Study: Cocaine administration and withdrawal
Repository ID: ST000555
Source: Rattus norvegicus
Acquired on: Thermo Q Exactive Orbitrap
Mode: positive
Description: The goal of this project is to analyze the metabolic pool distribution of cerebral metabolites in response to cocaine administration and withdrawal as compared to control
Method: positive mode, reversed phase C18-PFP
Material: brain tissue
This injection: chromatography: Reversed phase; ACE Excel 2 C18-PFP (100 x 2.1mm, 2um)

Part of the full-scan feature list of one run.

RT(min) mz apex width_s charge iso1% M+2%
2.94 877.2 8.0e5 4 - - -
2.94 432.3 4.6e5 2 1 20 6
2.94 648.7 3.0e5 2 - - -
2.94 855.6 1.9e5 3 - - -
2.94 513.7 1.6e5 3 - - -
2.95 702.3 2.6e6 2 - - -
2.95 877.6 1.7e6 3 - - -
2.95 585.5 7.5e5 2 1 11 -
2.95 734.6 1.5e5 4 - - -
2.96 878.0 1.1e6 3 - - -
2.96 972.2 1.6e5 6 - - -
2.97 599.6 2.2e6 3 - - -
2.97 799.0 1.6e6 3 - - -
2.97 479.8 4.5e5 3 - - -
2.97 638.5 2.4e5 3 - - -
2.97 598.9 2.2e5 3 - - -
2.97 816.7 1.6e5 2 - - -
2.98 851.0 1.6e5 3 1 39 -
2.98 724.0 1.7e5 2 - - -
2.99 683.0 9.6e5 2 - - -
2.99 909.9 3.2e5 4 1 33 -
3.00 546.5 5.3e5 2 - - -
3.00 531.8 1.7e5 2 - - -
3.00 793.8 1.6e5 3 - - -
3.00 682.5 5.3e5 2 - - -
3.00 708.7 4.2e5 2 1 15 -
3.00 595.3 2.5e5 3 - - -
3.00 477.0 2.2e5 3 - - -
3.01 596.1 1.3e6 2 - - -
3.01 794.2 7.5e5 3 1 15 3
3.02 729.0 3.7e5 2 1 35 -
3.02 237.2 3.1e5 2 1 15 -
3.02 214.1 2.1e5 2 1 18 -
3.02 583.5 1.6e5 3 - - -
3.02 971.5 1.5e5 2 - - -
3.02 590.2 2.0e5 3 - - -
3.03 905.7 2.8e5 2 - - -
3.03 786.5 2.5e5 3 1 33 21
3.04 744.0 4.6e5 2 - - -
3.04 558.2 3.9e5 2 - - -
3.04 905.2 2.5e5 3 - - -
3.04 95.9 1.5e5 6 - - -
3.04 754.5 2.0e6 3 - - -
3.04 603.8 1.2e6 2 - - -
3.04 679.5 5.7e5 2 1 9 -
3.04 543.7 3.2e5 2 1 11 -
3.04 678.8 1.8e5 2 - - -
3.05 767.0 2.0e5 3 - - -
3.05 548.4 1.7e5 2 1 14 -
3.05 673.5 1.6e5 3 - - -
3.05 897.5 1.5e5 2 - - -
3.06 767.6 1.2e6 2 - - -
3.06 959.2 6.4e5 2 - - -
3.06 639.8 5.1e5 2 1 27 29
3.06 771.1 1.2e6 2 1 10 4
3.06 641.5 2.7e5 4 - - -
3.07 476.3 4.0e5 2 1 26 -
3.07 616.8 2.3e5 2 1 16 -
3.08 736.2 3.3e5 2 1 24 -
3.08 770.4 2.3e5 2 - - -
3.08 589.1 1.9e5 2 - - -
3.08 279.3 1.6e5 3 1 25 -
3.08 981.0 1.6e5 1 - - -
3.08 742.1 1.7e5 2 - - -
3.10 761.4 2.0e6 2 - - -
3.10 609.4 9.2e5 3 - - -
3.10 813.4 5.4e5 3 1 36 -
3.10 753.4 1.7e5 3 - - -
3.10 760.8 1.9e5 3 - - -
3.10 650.9 1.9e5 2 - - -
3.11 753.8 3.3e5 3 - - -
3.11 814.8 2.9e5 2 1 21 14
3.11 813.1 2.4e5 4 1 82 -
3.12 139.2 5.8e5 2 1 9 -
3.12 267.1 4.2e5 2 1 16 12
3.12 160.2 3.3e5 2 - - -
3.12 376.1 2.5e5 3 1 25 -
3.12 239.2 2.0e5 2 1 19 -
3.12 651.8 1.6e5 2 1 61 -
3.12 234.1 4.7e6 2 1 12 2
3.12 217.2 2.4e6 2 1 13 2
3.12 726.8 2.4e5 2 1 18 -
3.12 732.5 1.7e5 3 1 20 21
3.13 855.0 4.1e5 3 1 60 -
3.14 684.4 6.6e5 2 - - -
3.14 662.6 5.2e5 2 1 14 7
3.14 606.7 6.7e5 2 - - -
3.15 757.9 1.1e6 3 - - -
3.16 716.3 8.5e5 3 - - -
3.16 752.0 2.7e5 2 1 41 -
3.16 895.0 8.1e5 2 1 22 12
3.16 597.1 4.2e5 2 - - -
3.17 720.4 2.3e5 4 - - -
3.17 959.5 2.1e5 4 1 72 18
3.18 720.0 4.0e5 3 - - -
3.18 959.8 3.8e5 3 - - -
3.18 307.3 2.2e5 2 1 24 -
3.18 520.3 4.5e5 2 1 27 7
3.20 601.8 3.2e5 3 - - -
3.21 721.9 8.3e5 2 - - -
3.21 902.0 7.5e5 3 - - -
3.23 898.9 2.9e5 4 - - -
3.23 898.2 2.3e5 4 - - -
3.23 762.6 1.7e5 2 - - -
3.23 706.4 1.7e5 2 - - -
3.24 898.6 4.6e5 3 - - -
3.24 719.1 4.3e5 2 - - -
3.24 599.4 1.8e5 2 - - -
3.25 791.0 4.4e5 2 - - -
3.26 633.2 4.3e5 2 1 5 7
3.26 791.6 3.6e5 2 1 8 -
3.26 994.8 3.1e5 3 - - -
3.27 860.5 1.6e5 3 1 34 -
3.27 192.1 1.9e5 2 1 18 -
3.28 564.3 2.6e5 2 1 32 8
3.29 741.2 3.1e5 2 1 22 -
3.31 798.3 5.8e5 2 1 8 5
3.31 638.8 3.6e5 2 - - -
3.32 151.1 1.6e6 2 1 17 -
3.32 753.0 2.0e5 2 1 37 -
3.33 150.3 1.5e5 2 - - -
3.33 635.9 1.8e5 2 1 19 -
3.34 794.8 1.7e5 3 - - -
3.37 608.4 2.4e5 2 1 28 -
3.37 313.2 2.2e5 2 - - -
3.38 96.0 1.7e5 2 - - -
3.38 760.0 2.0e5 3 1 23 -
3.39 760.3 1.6e5 3 1 29 -
3.40 817.2 2.8e5 3 1 31 -
3.41 247.2 1.8e5 2 1 20 -
3.42 469.9 4.8e5 2 1 26 -
3.42 453.4 4.1e5 2 1 24 8
3.42 697.1 2.0e5 4 - - -
3.42 475.4 1.6e5 2 1 35 7
3.44 871.5 8.5e5 3 - - -
3.45 335.2 2.2e5 2 1 7 -
3.45 732.1 1.5e5 3 - - -
3.45 652.3 1.7e5 2 1 34 17
3.45 130.3 1.5e5 2 - - -
3.46 732.7 1.7e5 2 1 22 -
3.47 199.0 3.1e6 2 1 14 -
3.47 182.2 3.0e6 2 1 13 -
3.47 203.1 8.8e5 2 - - -
3.47 360.7 8.3e5 2 - - -
3.47 361.8 3.4e5 2 1 26 7
3.47 378.7 3.3e5 2 1 17 -
3.47 204.1 2.3e5 2 - - -
3.47 383.8 2.0e5 2 1 39 9
3.47 198.0 1.1e7 2 - - -
3.47 181.2 1.0e7 2 - - -
3.47 180.3 1.9e6 2 - - -
3.47 377.5 6.2e5 2 - - -
3.47 135.2 5.0e5 3 - - -
3.47 382.9 4.2e5 2 - - -
3.47 151.2 3.4e5 4 - - -
3.47 594.9 2.7e5 2 - - -
3.47 596.8 2.6e5 2 1 57 -
3.47 167.2 2.4e5 3 - - -
3.47 134.3 2.0e5 2 - - -
3.47 595.9 1.9e5 2 - - -
3.47 593.9 1.9e5 2 - - -
3.47 359.7 1.7e5 2 - - -
3.48 448.9 1.5e5 2 - - -
3.48 179.3 1.5e5 2 - - -
3.49 850.1 2.5e5 4 - - -
3.49 737.6 2.0e5 3 1 16 -
3.52 357.3 3.6e5 2 - - -
3.55 389.3 1.6e5 2 - - -
3.58 764.6 3.1e5 3 1 25 -
3.59 807.3 1.9e5 2 - - -
3.59 379.3 3.0e5 2 - - -
3.61 828.8 2.0e5 2 - - -
3.66 401.4 4.0e5 2 - - -
3.69 280.3 2.6e5 2 1 21 11
3.70 150.2 6.6e6 2 - - -
3.70 151.2 1.7e6 2 1 12 -
3.70 298.9 8.2e5 2 - - -
3.70 167.1 4.0e5 2 - - -
3.70 299.9 3.3e5 2 1 15 -
3.70 172.1 1.5e5 2 - - -
3.71 182.0 4.2e5 3 - - -
3.71 297.9 1.5e5 3 - - -
3.72 423.4 3.7e5 2 1 14 -
3.72 149.2 3.2e5 3 - - -
3.73 180.1 6.4e5 3 - - -
3.73 378.0 1.9e5 2 1 37 -
3.73 377.1 1.5e5 2 - - -
3.74 163.1 2.4e5 3 - - -
3.75 916.8 1.9e5 4 1 27 -
3.77 445.3 3.4e5 2 - - -
3.79 883.4 2.5e5 2 1 33 16
3.79 897.2 1.6e5 2 - - -
3.80 171.2 1.8e6 2 1 12 -
3.80 243.2 4.3e5 2 1 16 -
3.80 341.0 1.7e5 2 1 20 -
3.80 899.2 1.6e5 3 1 65 -
3.82 467.4 4.4e5 2 1 8 -
3.84 206.1 1.6e5 2 - - -
3.86 604.0 5.0e5 2 1 54 16
3.86 320.0 3.7e5 2 1 33 10
3.86 302.1 3.6e5 2 - - -
3.87 318.9 7.2e5 2 - - -
3.87 301.2 5.4e5 2 - - -
3.87 603.0 4.6e5 2 - - -
3.87 489.5 3.4e5 2 1 17 -
3.87 318.1 2.7e5 2 - - -
3.87 602.2 2.1e5 3 - - -
3.87 300.2 1.9e5 2 - - -
3.87 624.9 1.5e5 2 - - -
3.88 196.0 2.3e5 4 - - -
3.90 511.6 2.8e5 3 1 21 -
3.95 533.4 3.5e5 2 - - -
3.96 220.1 1.8e5 2 - - -
3.99 555.5 3.4e5 2 - - -
4.00 366.3 2.5e6 2 1 23 3
4.02 577.4 2.3e5 2 1 18 -
4.09 139.2 2.1e6 3 1 9 -
4.09 621.6 1.6e5 2 1 16 -
4.10 212.0 7.6e5 2 1 23 -
4.10 195.2 2.6e5 3 - - -
4.12 840.7 3.3e5 2 1 22 9
4.12 846.3 2.8e5 3 1 37 25
4.12 435.1 1.6e5 2 - - -
4.13 909.0 8.2e5 3 - - -
4.14 908.5 4.5e5 4 - - -
4.14 879.3 2.2e5 2 1 32 -
4.15 873.8 2.2e5 3 1 32 -
4.15 975.8 1.6e5 4 1 30 -
4.15 449.8 1.7e5 2 - - -
4.15 426.3 1.5e5 3 1 23 8
4.18 464.5 2.3e5 2 - - -
4.20 806.1 4.1e5 2 1 27 4
4.20 811.4 3.3e5 2 1 67 -
4.20 872.3 1.5e5 1 - - -
4.21 479.2 1.9e5 2 - - -
4.22 870.3 3.2e5 2 1 29 -
4.22 864.7 1.9e5 3 1 41 -
4.23 932.4 3.6e5 3 1 49 14
4.23 493.9 2.2e5 2 - - -
4.24 999.5 2.8e5 2 - - -
4.25 508.6 2.8e5 2 - - -
4.27 523.2 2.6e5 2 - - -
4.30 537.9 3.5e5 2 - - -
4.30 161.1 1.8e5 3 - - -
4.32 552.9 1.6e5 2 1 34 11
4.32 552.5 2.8e5 2 - - -
4.34 567.2 3.1e5 2 - - -
4.36 581.9 1.9e5 2 - - -
4.37 96.8 1.0e6 23 - - -
4.38 596.6 2.3e5 2 - - -
4.38 454.3 1.7e5 6 1 34 -
4.40 611.2 1.8e5 2 - - -
4.41 626.0 2.0e5 2 - - -
4.44 496.1 1.8e5 2 1 37 23
4.47 865.6 2.0e5 3 1 19 14
4.48 871.5 1.7e5 2 - - -
4.48 809.3 1.5e5 2 - - -
4.48 242.0 2.6e6 2 1 14 6
4.48 225.2 1.1e6 2 - - -
4.48 256.0 3.0e5 2 - - -
4.48 256.8 2.2e5 2 - - -
4.49 529.1 1.8e5 2 1 28 -
4.50 226.1 1.4e6 2 - - -
4.50 227.1 4.5e5 2 1 18 -
4.50 209.2 4.3e5 2 - - -
4.50 199.2 3.4e5 2 1 23 -
4.50 210.2 1.6e5 2 - - -
4.52 551.1 1.7e5 2 1 54 -
4.52 562.2 2.4e5 2 1 29 19
4.54 573.1 2.1e5 2 1 38 15
4.54 96.1 1.8e5 14 - - -
4.56 595.2 1.8e5 2 1 40 -
4.57 408.3 1.9e5 2 1 28 -
4.59 254.2 1.7e5 2 1 28 -
4.60 208.1 1.6e5 3 - - -
4.61 223.0 2.9e5 2 1 18 -
4.61 514.9 1.7e5 2 1 40 28
4.64 541.4 1.7e5 2 1 40 28
4.65 550.2 1.8e5 2 - - -
4.67 576.4 1.7e5 2 - - -
4.68 585.5 1.8e5 4 1 59 -
4.69 594.2 2.3e5 2 1 62 -
4.70 256.0 8.6e5 2 1 15 6
4.70 239.2 3.3e5 2 - - -
4.70 611.8 1.9e5 2 1 48 -
4.71 620.7 1.9e5 2 1 26 -
4.71 242.3 1.6e5 2 - - -
4.72 629.6 1.6e5 2 1 38 -
4.73 158.2 8.7e5 2 1 12 -
4.73 638.2 1.5e5 3 1 57 -
4.74 396.1 3.9e5 2 1 20 6
4.74 549.7 1.6e5 2 - - -
4.78 279.2 3.4e5 2 1 21 -
4.85 225.2 7.1e5 2 1 18 -
4.88 186.2 2.7e5 2 - - -
4.93 102.2 4.5e5 62 - - -
4.95 209.2 6.8e5 2 1 16 -
4.96 179.2 1.1e6 1 - - -
4.97 467.5 2.1e5 2 - - -
4.98 468.1 5.8e5 2 1 28 7
5.03 300.2 2.2e5 2 - - -
5.05 330.0 5.9e5 2 1 24 -
5.05 335.2 2.2e5 2 1 25 -
5.05 234.0 2.1e5 2 - - -
5.06 217.0 2.7e5 2 - - -
5.06 306.2 6.3e6 2 1 18 2
5.06 289.0 1.4e6 2 1 15 4
5.06 311.3 3.6e5 3 1 21 -
5.06 334.0 1.8e5 2 - - -
5.07 288.4 2.1e5 2 - - -
5.08 165.0 1.6e5 30 - - -
5.09 262.0 6.7e5 2 1 17 -
5.09 540.2 4.3e5 2 1 31 -
5.09 245.1 3.0e5 2 - - -
5.09 267.2 1.6e5 2 - - -
5.10 341.9 2.2e5 2 1 29 -
5.12 277.8 6.4e5 1 1 17 -
5.12 246.1 6.1e5 2 1 22 -
5.12 229.2 3.5e5 2 1 20 -
5.12 283.2 2.6e5 2 - - -
5.12 228.5 1.5e5 2 - - -
5.14 354.2 5.0e5 2 1 25 7
5.14 260.0 3.2e5 2 - - -
5.14 359.3 2.4e5 2 - - -
5.14 324.4 2.7e6 2 1 24 4
5.14 323.3 3.2e5 2 - - -
5.14 346.3 1.9e5 2 1 31 -
5.14 647.2 1.5e5 2 - - -
5.16 332.1 1.2e6 2 1 20 -
5.16 337.3 4.3e5 2 1 28 -
5.17 235.2 2.3e5 2 - - -
5.18 612.2 1.7e5 2 1 36 15
5.18 426.2 3.0e5 2 1 30 -
5.18 342.0 1.6e5 2 - - -
5.22 284.0 1.7e5 2 1 30 -
5.23 289.1 1.6e5 2 - - -
5.24 378.2 1.9e7 2 1 21 3
5.24 361.1 3.7e6 2 1 22 4
5.24 383.3 1.5e6 2 1 23 4
5.24 329.9 5.2e5 2 1 24 -
5.24 313.0 2.9e5 2 - - -
5.24 329.3 2.0e5 2 - - -
5.25 334.1 6.9e5 2 1 29 -
5.25 279.1 4.7e5 2 1 15 -
5.25 339.3 2.7e5 2 - - -
5.30 87.1 5.2e5 22 1 7 -
5.32 290.1 2.5e5 2 1 24 14
5.32 206.2 1.8e5 2 - - -
5.32 252.2 2.4e5 2 1 23 -
5.34 304.1 2.4e5 2 1 25 -
5.36 542.3 3.8e5 2 1 39 -
5.36 500.1 1.9e5 2 - - -
5.36 492.1 1.8e5 2 1 48 -
5.37 450.2 2.0e7 2 1 25 4
5.37 433.1 4.9e6 2 1 23 3
5.37 455.4 2.4e6 2 1 26 5
5.40 368.2 3.3e5 2 1 22 -
5.40 373.3 1.5e5 2 1 36 -
5.41 494.4 3.2e5 2 1 28 11
5.42 714.3 5.9e5 2 1 45 12
5.42 318.2 3.3e5 2 1 21 -
5.42 719.5 2.2e5 2 1 49 17
5.44 544.4 3.0e5 2 1 42 -
5.44 502.4 2.3e5 3 1 43 -
5.44 546.4 1.5e5 2 1 32 -
5.45 399.4 4.2e5 2 1 29 -
5.45 520.4 3.9e5 2 - - -
5.45 478.3 3.8e5 2 1 20 -
5.46 394.1 1.3e6 2 1 23 2
5.46 522.3 1.6e7 2 1 27 6
5.46 505.2 2.7e6 2 1 27 5
5.46 527.5 2.7e6 2 1 33 6
5.46 504.5 2.4e5 3 - - -
5.48 353.3 1.4e5 2 1 26 -
5.48 370.1 1.5e6 2 1 20 -
5.48 375.4 4.3e5 2 1 28 -
5.51 346.2 4.8e5 2 1 23 -
5.51 480.1 3.0e5 2 - - -
5.51 351.3 2.1e5 2 1 16 -
5.52 642.3 2.5e5 2 1 36 14
5.52 420.1 2.1e5 2 1 27 -
5.52 496.4 2.0e5 2 1 29 -
5.54 396.2 2.6e6 2 1 26 5
5.54 401.4 7.6e5 2 1 29 -
5.54 395.6 3.0e5 4 - - -
5.54 379.4 2.5e5 2 1 33 -
5.54 777.8 1.8e5 2 - - -
5.55 522.4 1.1e6 2 1 30 -
5.55 544.4 6.9e5 2 1 34 -
5.56 594.3 1.0e7 2 1 33 7
5.56 599.5 2.7e6 2 1 33 8
5.56 577.2 1.7e6 2 1 26 7
5.56 480.3 9.0e5 2 1 26 6
5.56 320.2 6.7e5 2 1 22 -
5.56 502.4 2.8e5 2 1 28 -
5.56 959.2 2.6e5 2 1 49 23
5.56 325.3 2.6e5 2 1 23 -
5.56 303.3 2.2e5 2 1 24 -
5.56 372.2 1.4e6 2 1 24 4
5.56 377.4 4.0e5 2 1 28 -
